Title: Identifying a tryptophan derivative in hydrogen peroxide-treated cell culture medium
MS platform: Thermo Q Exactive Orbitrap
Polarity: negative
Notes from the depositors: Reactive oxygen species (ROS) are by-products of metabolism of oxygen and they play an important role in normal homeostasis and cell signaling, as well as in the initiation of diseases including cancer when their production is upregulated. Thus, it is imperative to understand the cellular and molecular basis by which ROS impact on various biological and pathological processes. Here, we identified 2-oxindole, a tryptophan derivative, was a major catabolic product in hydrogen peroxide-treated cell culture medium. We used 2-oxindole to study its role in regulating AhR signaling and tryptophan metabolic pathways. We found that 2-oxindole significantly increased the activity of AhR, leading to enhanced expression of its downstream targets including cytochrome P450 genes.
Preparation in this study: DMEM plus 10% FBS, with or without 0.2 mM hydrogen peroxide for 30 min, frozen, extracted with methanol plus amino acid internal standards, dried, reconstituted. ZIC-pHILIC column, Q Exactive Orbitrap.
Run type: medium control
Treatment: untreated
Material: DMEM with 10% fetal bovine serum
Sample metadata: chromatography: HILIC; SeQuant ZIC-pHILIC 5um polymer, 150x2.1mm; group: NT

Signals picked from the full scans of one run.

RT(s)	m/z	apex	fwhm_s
345	112.0159	2.3e4	17
345	91.0052	2.1e4	142
346	106.0995	2.4e4	15
347	120.0568	3.1e4	12
350	242.0126	9.7e4	15
350	103.0390	8.3e4	31
350	128.9408	2.2e4	17
353	136.0403	1.1e5	22
354	134.0462	1.0e5	40
356	106.0195	9.2e4	17
357	135.0432	1.6e5	23
357	303.1099	1.1e5	29
357	136.0186	7.6e4	23
357	322.0772	3.5e4	26
357	218.1611	2.7e4	29
357	325.0920	2.4e4	31
357	267.0864	2.1e4	15
360	281.0991	1.4e5	25
360	93.0178	4.7e4	24
360	91.0389	3.9e4	18
361	218.0458	2.2e4	7
362	260.1233	4.7e4	31
362	305.9777	2.5e4	18
362	104.0165	2.2e4	20
365	240.0851	9.5e4	27
365	119.0352	2.2e4	12
366	227.9968	6.2e4	16
366	143.0353	2.9e4	11
367	262.0673	3.3e4	27
370	218.0441	2.7e4	20
373	392.0693	7.0e4	26
373	146.0813	3.4e4	29
374	106.0602	9.5e4	22
374	107.0557	3.7e4	14
374	173.0654	2.2e4	9
375	255.0999	5.0e4	10
375	88.0393	3.2e4	50
375	226.0842	3.1e4	9
375	144.0292	2.8e4	21
375	274.1119	2.4e4	22
